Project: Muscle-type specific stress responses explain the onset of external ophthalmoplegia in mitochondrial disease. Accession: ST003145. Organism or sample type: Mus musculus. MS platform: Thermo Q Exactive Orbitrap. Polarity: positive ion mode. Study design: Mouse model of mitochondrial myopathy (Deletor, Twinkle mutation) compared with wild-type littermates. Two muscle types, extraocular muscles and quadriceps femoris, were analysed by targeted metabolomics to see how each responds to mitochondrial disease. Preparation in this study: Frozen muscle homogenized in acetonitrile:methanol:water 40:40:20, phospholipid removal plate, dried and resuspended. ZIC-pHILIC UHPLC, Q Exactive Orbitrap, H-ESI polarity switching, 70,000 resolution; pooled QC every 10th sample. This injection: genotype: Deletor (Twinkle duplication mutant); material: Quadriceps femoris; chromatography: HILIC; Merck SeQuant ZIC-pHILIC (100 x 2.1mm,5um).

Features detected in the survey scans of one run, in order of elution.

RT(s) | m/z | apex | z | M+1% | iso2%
124 | 255.121 | 4.7e5 | - | - | -
124 | 225.185 | 4.7e5 | - | - | -
124 | 242.212 | 4.5e5 | - | - | -
124 | 384.296 | 4.5e5 | - | - | -
124 | 231.138 | 4.2e5 | - | - | -
124 | 294.206 | 4.1e5 | - | - | -
124 | 243.123 | 4.1e5 | - | - | -
124 | 362.217 | 3.4e5 | - | - | -
124 | 294.192 | 3.3e5 | - | - | -
124 | 263.127 | 3.1e5 | - | - | -
124 | 308.186 | 2.7e5 | - | - | -
124 | 329.005 | 2.4e5 | - | - | -
126 | 249.149 | 1.7e6 | - | - | -
126 | 241.143 | 1.6e6 | - | - | -
126 | 219.138 | 1.5e6 | - | - | -
126 | 318.191 | 1.5e6 | - | - | -
126 | 199.133 | 1.5e6 | - | - | -
126 | 273.110 | 1.4e6 | - | - | -
126 | 213.149 | 1.4e6 | - | - | -
126 | 177.128 | 1.3e6 | - | - | -
126 | 309.227 | 1.3e6 | - | - | -
126 | 249.112 | 1.0e6 | - | - | -
126 | 191.143 | 9.8e5 | - | - | -
126 | 199.097 | 9.5e5 | - | - | -
126 | 266.139 | 9.3e5 | - | - | -
126 | 149.060 | 8.5e5 | - | - | -
126 | 265.143 | 8.1e5 | - | - | -
126 | 195.138 | 7.8e5 | - | - | -
126 | 255.159 | 7.8e5 | - | - | -
126 | 262.165 | 7.6e5 | - | - | -
126 | 197.154 | 7.5e5 | - | - | -
126 | 323.147 | 7.5e5 | - | - | -
126 | 226.217 | 7.0e5 | - | - | -
126 | 201.149 | 6.9e5 | - | - | -
126 | 118.065 | 6.0e5 | - | - | -
126 | 334.186 | 5.8e5 | - | - | -
126 | 177.055 | 5.7e5 | - | - | -
126 | 258.207 | 5.6e5 | - | - | -
126 | 291.157 | 5.6e5 | - | - | -
126 | 253.143 | 5.3e5 | - | - | -
126 | 256.227 | 5.0e5 | - | - | -
126 | 289.237 | 4.9e5 | - | - | -
126 | 280.191 | 4.4e5 | - | - | -
126 | 260.149 | 4.3e5 | - | - | -
126 | 390.212 | 4.3e5 | - | - | -
126 | 320.207 | 4.1e5 | - | - | -
126 | 123.081 | 4.0e5 | - | - | -
126 | 191.107 | 3.9e5 | - | - | -
126 | 119.049 | 3.9e5 | - | - | -
126 | 394.256 | 3.8e5 | - | - | -
126 | 321.168 | 3.7e5 | - | - | -
126 | 254.212 | 3.6e5 | - | - | -
126 | 338.232 | 3.5e5 | - | - | -
126 | 283.153 | 3.4e5 | - | - | -
126 | 331.175 | 3.4e5 | - | - | -
126 | 335.184 | 3.4e5 | - | - | -
126 | 147.081 | 3.2e5 | - | - | -
126 | 259.190 | 3.2e5 | - | - | -
126 | 289.141 | 3.0e5 | - | - | -
127 | 230.212 | 2.3e6 | 1 | 12 | -
127 | 250.179 | 2.0e6 | - | - | -
127 | 225.149 | 1.4e6 | - | - | -
127 | 183.102 | 1.4e6 | - | - | -
127 | 236.165 | 1.1e6 | - | - | -
127 | 181.122 | 1.1e6 | - | - | -
127 | 227.128 | 1.0e6 | - | - | -
127 | 233.138 | 9.6e5 | - | - | -
127 | 229.107 | 8.8e5 | - | - | -
127 | 371.168 | 8.8e5 | - | - | -
127 | 211.169 | 8.4e5 | - | - | -
127 | 209.154 | 8.1e5 | - | - | -
127 | 221.117 | 8.1e5 | - | - | -
127 | 306.206 | 7.2e5 | - | - | -
127 | 213.112 | 6.8e5 | - | - | -
127 | 258.170 | 5.5e5 | - | - | -
127 | 431.144 | 5.4e5 | - | - | -
127 | 267.159 | 5.3e5 | - | - | -
127 | 299.147 | 5.2e5 | - | - | -
127 | 237.148 | 5.1e5 | - | - | -
127 | 245.138 | 5.0e5 | - | - | -
127 | 165.091 | 4.9e5 | - | - | -
127 | 247.133 | 4.9e5 | - | - | -
127 | 274.165 | 4.8e5 | - | - | -
127 | 301.165 | 4.7e5 | - | - | -
127 | 296.186 | 4.4e5 | - | - | -
127 | 247.092 | 3.8e5 | - | - | -
127 | 175.148 | 3.7e5 | - | - | -
127 | 217.144 | 3.4e5 | - | - | -
127 | 318.169 | 3.0e5 | - | - | -
127 | 171.065 | 2.9e5 | - | - | -
128 | 187.097 | 1.8e6 | - | - | -
128 | 278.186 | 1.6e6 | 2 | 31 | -
128 | 252.159 | 1.5e6 | - | - | -
128 | 299.123 | 1.4e6 | - | - | -
128 | 200.201 | 1.3e6 | - | - | -
128 | 195.102 | 1.1e6 | - | - | -
128 | 137.060 | 8.8e5 | - | - | -
128 | 205.122 | 8.6e5 | - | - | -
128 | 309.169 | 8.3e5 | - | - | -
128 | 304.176 | 8.3e5 | - | - | -
128 | 564.359 | 8.1e5 | - | - | -
128 | 203.128 | 6.1e5 | - | - | -
128 | 151.075 | 5.5e5 | - | - | -
128 | 207.102 | 5.1e5 | - | - | -
128 | 256.154 | 4.4e5 | - | - | -
128 | 235.154 | 4.4e5 | - | - | -
128 | 269.137 | 4.0e5 | - | - | -
128 | 282.205 | 3.5e5 | - | - | -
128 | 520.275 | 3.5e5 | - | - | -
128 | 215.092 | 3.4e5 | - | - | -
128 | 347.290 | 3.2e5 | - | - | -
128 | 231.159 | 3.1e5 | - | - | -
129 | 185.117 | 1.7e6 | - | - | -
129 | 217.122 | 1.4e6 | 1 | 19 | -
129 | 229.144 | 1.3e6 | - | - | -
129 | 221.154 | 1.0e6 | - | - | -
129 | 223.133 | 9.6e5 | - | - | -
129 | 366.213 | 9.4e5 | - | - | -
129 | 207.159 | 7.3e5 | - | - | -
129 | 332.170 | 7.1e5 | - | - | -
129 | 383.105 | 6.0e5 | - | - | -
129 | 193.159 | 5.2e5 | - | - | -
129 | 149.096 | 4.7e5 | - | - | -
129 | 256.191 | 3.9e5 | - | - | -
129 | 306.155 | 3.8e5 | - | - | -
129 | 309.131 | 3.8e5 | - | - | -
129 | 376.190 | 3.4e5 | - | - | -
129 | 234.170 | 2.8e5 | - | - | -
130 | 273.167 | 2.3e6 | - | - | -
130 | 520.333 | 1.4e6 | - | - | -
130 | 167.107 | 1.3e6 | - | - | -
130 | 278.152 | 1.2e6 | - | - | -
130 | 238.120 | 1.2e6 | - | - | -
130 | 211.133 | 1.2e6 | - | - | -
130 | 209.117 | 7.7e5 | - | - | -
130 | 232.118 | 5.5e5 | - | - | -
130 | 245.231 | 5.4e5 | - | - | -
130 | 578.338 | 5.3e5 | - | - | -
130 | 325.249 | 4.5e5 | - | - | -
130 | 274.142 | 4.2e5 | - | - | -
130 | 288.196 | 4.0e5 | - | - | -
130 | 264.159 | 3.7e5 | - | - | -
130 | 233.154 | 3.4e5 | - | - | -
130 | 199.169 | 3.3e5 | - | - | -
130 | 125.096 | 3.1e5 | - | - | -
130 | 357.152 | 3.1e5 | - | - | -
131 | 202.144 | 2.8e6 | - | - | -
131 | 201.127 | 1.4e6 | - | - | -
131 | 214.180 | 1.3e6 | - | - | -
131 | 173.081 | 8.7e5 | - | - | -
131 | 290.160 | 8.7e5 | - | - | -
131 | 288.154 | 8.1e5 | - | - | -
131 | 277.155 | 6.8e5 | - | - | -
131 | 250.144 | 4.6e5 | - | - | -
131 | 177.091 | 3.9e5 | - | - | -
131 | 300.181 | 3.6e5 | - | - | -
131 | 622.364 | 3.5e5 | - | - | -
131 | 230.139 | 3.2e5 | - | - | -
131 | 184.170 | 3.0e5 | - | - | -
131 | 383.400 | 3.0e5 | - | - | -
133 | 188.165 | 2.9e6 | 1 | 11 | -
133 | 198.185 | 2.4e6 | 1 | 13 | -
133 | 82.053 | 2.3e6 | - | - | -
133 | 171.102 | 2.3e6 | - | - | -
133 | 188.128 | 1.8e6 | - | - | -
133 | 222.149 | 1.2e6 | - | - | -
133 | 163.133 | 8.8e5 | - | - | -
133 | 183.138 | 7.2e5 | - | - | -
133 | 216.123 | 7.1e5 | - | - | -
133 | 107.049 | 6.8e5 | - | - | -
133 | 180.175 | 5.4e5 | - | - | -
133 | 172.170 | 5.3e5 | - | - | -
133 | 163.105 | 5.3e5 | - | - | -
133 | 211.096 | 3.8e5 | - | - | -
133 | 189.128 | 3.3e5 | - | - | -
133 | 311.233 | 3.2e5 | - | - | -
133 | 358.243 | 2.9e5 | - | - | -
133 | 282.170 | 2.5e5 | - | - | -
134 | 476.307 | 2.1e6 | 1 | 26 | -
134 | 153.091 | 6.8e5 | - | - | -
134 | 289.249 | 6.2e5 | - | - | -
134 | 245.186 | 6.1e5 | - | - | -
134 | 181.085 | 5.9e5 | - | - | -
134 | 234.149 | 5.8e5 | - | - | -
134 | 219.123 | 5.6e5 | - | - | -
134 | 208.170 | 5.1e5 | - | - | -
134 | 314.217 | 4.9e5 | - | - | -
134 | 168.138 | 4.6e5 | - | - | -
134 | 191.128 | 4.4e5 | - | - | -
134 | 310.136 | 4.1e5 | - | - | -
134 | 136.084 | 3.9e5 | - | - | -
134 | 192.138 | 3.2e5 | - | - | -
134 | 268.154 | 3.1e5 | - | - | -
134 | 204.160 | 3.0e5 | - | - | -
134 | 123.117 | 2.6e5 | - | - | -
135 | 346.222 | 1.9e6 | - | - | -
135 | 232.133 | 1.5e6 | - | - | -
135 | 234.134 | 1.3e6 | - | - | -
135 | 342.239 | 1.2e6 | - | - | -
135 | 264.181 | 1.2e6 | - | - | -
135 | 169.122 | 1.1e6 | - | - | -
135 | 242.175 | 9.5e5 | - | - | -
135 | 270.191 | 9.3e5 | - | - | -
135 | 187.133 | 8.5e5 | - | - | -
135 | 336.202 | 7.7e5 | - | - | -
135 | 324.226 | 7.6e5 | - | - | -
135 | 193.122 | 7.4e5 | - | - | -
135 | 237.170 | 6.0e5 | - | - | -
135 | 220.133 | 5.1e5 | - | - | -
135 | 257.222 | 4.8e5 | - | - | -
135 | 133.101 | 4.4e5 | - | - | -
135 | 241.105 | 4.2e5 | - | - | -
135 | 343.186 | 4.1e5 | - | - | -
135 | 295.115 | 3.9e5 | - | - | -
135 | 220.118 | 3.9e5 | - | - | -
135 | 245.126 | 3.9e5 | - | - | -
135 | 352.197 | 3.8e5 | - | - | -
135 | 339.141 | 3.8e5 | - | - | -
135 | 230.116 | 3.8e5 | - | - | -
135 | 189.112 | 3.7e5 | - | - | -
135 | 253.105 | 3.5e5 | - | - | -
135 | 298.186 | 3.3e5 | - | - | -
135 | 304.285 | 3.1e5 | - | - | -
135 | 185.154 | 2.6e5 | - | - | -
136 | 157.086 | 1.8e6 | - | - | -
136 | 270.218 | 1.6e6 | - | - | -
136 | 200.165 | 1.3e6 | - | - | -
136 | 214.123 | 1.1e6 | - | - | -
136 | 186.149 | 1.0e6 | - | - | -
136 | 174.113 | 1.0e6 | - | - | -
136 | 202.108 | 9.4e5 | - | - | -
136 | 254.160 | 8.9e5 | - | - | -
136 | 227.212 | 8.7e5 | - | - | -
136 | 341.157 | 8.1e5 | - | - | -
136 | 319.259 | 7.5e5 | - | - | -
136 | 534.311 | 7.3e5 | - | - | -
136 | 276.253 | 6.9e5 | - | - | -
136 | 248.186 | 6.6e5 | - | - | -
136 | 149.117 | 5.2e5 | - | - | -
136 | 210.185 | 5.0e5 | - | - | -
136 | 224.165 | 4.5e5 | - | - | -
136 | 280.167 | 3.8e5 | - | - | -
136 | 189.091 | 3.8e5 | - | - | -
136 | 487.262 | 3.7e5 | - | - | -
136 | 276.144 | 3.7e5 | - | - | -
136 | 317.243 | 3.0e5 | - | - | -
137 | 323.110 | 1.4e6 | - | - | -
137 | 490.286 | 1.2e6 | - | - | -
137 | 260.259 | 9.5e5 | - | - | -
137 | 223.144 | 8.0e5 | - | - | -
137 | 226.165 | 7.1e5 | - | - | -
137 | 165.128 | 6.0e5 | - | - | -
137 | 371.228 | 4.8e5 | - | - | -
137 | 345.091 | 4.2e5 | - | - | -
137 | 178.123 | 4.2e5 | - | - | -
137 | 236.105 | 4.0e5 | - | - | -
137 | 252.144 | 3.7e5 | - | - | -
137 | 257.099 | 3.7e5 | - | - | -
137 | 240.144 | 3.3e5 | - | - | -
137 | 319.175 | 3.2e5 | - | - | -
137 | 127.112 | 2.8e5 | - | - | -
137 | 169.134 | 2.6e5 | - | - | -
138 | 208.133 | 1.5e6 | - | - | -
138 | 268.176 | 1.4e6 | - | - | -
138 | 146.118 | 1.2e6 | - | - | -
138 | 190.090 | 9.8e5 | - | - | -
138 | 223.154 | 9.3e5 | - | - | -
138 | 139.075 | 7.7e5 | - | - | -
138 | 224.149 | 7.4e5 | - | - | -
138 | 232.154 | 6.1e5 | - | - | -
138 | 322.186 | 5.1e5 | - | - | -
138 | 217.191 | 4.6e5 | - | - | -
138 | 236.128 | 4.1e5 | - | - | -
138 | 194.154 | 4.0e5 | - | - | -
138 | 151.112 | 3.8e5 | - | - | -
138 | 424.864 | 3.5e5 | - | - | -
138 | 329.121 | 3.2e5 | - | - | -
138 | 190.123 | 3.0e5 | - | - | -
138 | 324.165 | 2.9e5 | - | - | -
140 | 171.149 | 2.9e6 | - | - | -
140 | 194.115 | 2.6e6 | - | - | -
140 | 206.175 | 2.2e6 | - | - | -
140 | 230.175 | 1.8e6 | - | - | -
140 | 212.165 | 1.8e6 | - | - | -
140 | 155.107 | 1.7e6 | - | - | -
140 | 180.102 | 1.4e6 | - | - | -
140 | 196.097 | 1.3e6 | - | - | -
140 | 210.170 | 1.3e6 | - | - | -
140 | 327.201 | 1.2e6 | - | - | -
140 | 180.138 | 1.1e6 | - | - | -
140 | 197.117 | 1.1e6 | - | - | -
140 | 184.133 | 9.6e5 | - | - | -
140 | 182.154 | 9.0e5 | - | - | -
140 | 164.107 | 8.4e5 | - | - | -
140 | 230.248 | 8.2e5 | - | - | -
140 | 239.089 | 7.8e5 | - | - | -
140 | 137.096 | 7.2e5 | - | - | -
140 | 228.160 | 7.1e5 | - | - | -
140 | 117.091 | 7.0e5 | - | - | -
140 | 150.091 | 6.7e5 | - | - | -
140 | 292.175 | 6.5e5 | - | - | -
140 | 273.132 | 6.5e5 | - | - | -
140 | 271.178 | 5.9e5 | - | - | -
140 | 253.164 | 5.7e5 | - | - | -
140 | 109.101 | 5.6e5 | - | - | -
140 | 175.146 | 5.3e5 | - | - | -
140 | 218.175 | 5.0e5 | - | - | -
140 | 200.128 | 5.0e5 | - | - | -
140 | 327.141 | 4.7e5 | - | - | -
140 | 207.123 | 4.7e5 | - | - | -
140 | 161.096 | 4.3e5 | - | - | -
140 | 102.091 | 4.1e5 | - | - | -
140 | 58.065 | 4.0e5 | - | - | -
140 | 343.296 | 3.9e5 | - | - | -
140 | 170.154 | 3.7e5 | - | - | -
140 | 168.115 | 3.7e5 | - | - | -
140 | 188.092 | 3.7e5 | - | - | -
140 | 192.102 | 3.6e5 | - | - | -
140 | 73.065 | 3.3e5 | - | - | -
140 | 214.217 | 3.2e5 | - | - | -
140 | 175.097 | 3.2e5 | - | - | -
140 | 216.097 | 3.1e5 | - | - | -
140 | 253.155 | 2.4e5 | - | - | -
141 | 69.045 | 2.2e6 | - | - | -
141 | 446.260 | 1.5e6 | - | - | -
141 | 164.074 | 1.2e6 | - | - | -
141 | 173.117 | 9.6e5 | - | - | -
141 | 140.107 | 8.0e5 | - | - | -
141 | 301.285 | 6.1e5 | - | - | -
141 | 349.185 | 5.6e5 | - | - | -
141 | 257.074 | 5.3e5 | - | - | -
141 | 275.186 | 5.2e5 | - | - | -
141 | 217.081 | 4.9e5 | - | - | -
141 | 122.097 | 4.7e5 | - | - | -
141 | 328.223 | 4.2e5 | - | - | -
141 | 154.123 | 3.8e5 | - | - | -
142 | 305.157 | 2.5e6 | - | - | -
142 | 165.112 | 1.7e6 | - | - | -
142 | 292.212 | 9.7e5 | - | - | -
142 | 231.170 | 7.8e5 | - | - | -
142 | 191.085 | 6.8e5 | - | - | -
142 | 276.171 | 5.5e5 | - | - | -
142 | 182.139 | 5.1e5 | - | - | -
142 | 210.134 | 5.0e5 | - | - | -
142 | 350.181 | 4.7e5 | - | - | -
142 | 60.045 | 4.3e5 | - | - | -
142 | 317.170 | 3.5e5 | - | - | -
143 | 260.222 | 2.9e6 | 1 | 16 | -
143 | 152.107 | 2.2e6 | - | - | -
143 | 153.102 | 1.5e6 | - | - | -
143 | 111.117 | 1.5e6 | - | - | -
143 | 135.102 | 1.4e6 | - | - | -
143 | 190.144 | 1.4e6 | - | - | -
143 | 182.081 | 1.2e6 | - | - | -
143 | 248.222 | 1.2e6 | - | - | -
143 | 321.148 | 1.0e6 | - | - | -
143 | 196.133 | 7.0e5 | - | - | -
143 | 160.097 | 6.6e5 | - | - | -
143 | 453.343 | 5.8e5 | - | - | -
143 | 95.086 | 5.2e5 | - | - | -
143 | 162.091 | 5.1e5 | - | - | -
143 | 306.264 | 4.4e5 | - | - | -
143 | 213.149 | 4.4e5 | - | - | -
143 | 155.082 | 3.8e5 | - | - | -
143 | 213.124 | 3.1e5 | - | - | -
143 | 165.102 | 2.7e5 | - | - | -
143 | 144.138 | 2.3e5 | - | - | -
144 | 221.170 | 1.8e6 | - | - | -
144 | 141.091 | 1.1e6 | - | - | -
144 | 343.130 | 1.0e6 | - | - | -
144 | 198.074 | 8.7e5 | - | - | -
144 | 179.128 | 6.9e5 | - | - | -
144 | 313.126 | 6.2e5 | - | - | -
144 | 218.157 | 6.1e5 | - | - | -
144 | 384.274 | 5.0e5 | - | - | -
144 | 159.102 | 4.7e5 | - | - | -
144 | 308.171 | 4.6e5 | - | - | -
144 | 178.086 | 3.8e5 | - | - | -
144 | 179.070 | 3.7e5 | - | - | -
144 | 211.144 | 3.3e5 | - | - | -
144 | 187.144 | 2.7e5 | - | - | -
144 | 240.123 | 2.5e5 | - | - | -
144 | 276.181 | 2.0e5 | - | - | -
145 | 201.113 | 1.6e6 | - | - | -
145 | 186.185 | 1.4e6 | - | - | -
145 | 209.138 | 1.4e6 | - | - | -
145 | 139.087 | 1.2e6 | - | - | -
145 | 238.144 | 1.1e6 | - | - | -
145 | 278.233 | 1.1e6 | - | - | -
145 | 198.149 | 8.6e5 | - | - | -
145 | 329.158 | 7.4e5 | - | - | -
145 | 356.183 | 7.2e5 | - | - | -
145 | 235.204 | 6.6e5 | - | - | -
145 | 284.207 | 6.3e5 | - | - | -
145 | 204.196 | 5.6e5 | - | - | -
145 | 260.203 | 5.0e5 | - | - | -
145 | 130.123 | 5.0e5 | - | - | -
145 | 360.274 | 5.0e5 | - | - | -
145 | 248.141 | 4.5e5 | - | - | -
145 | 238.157 | 4.5e5 | - | - | -
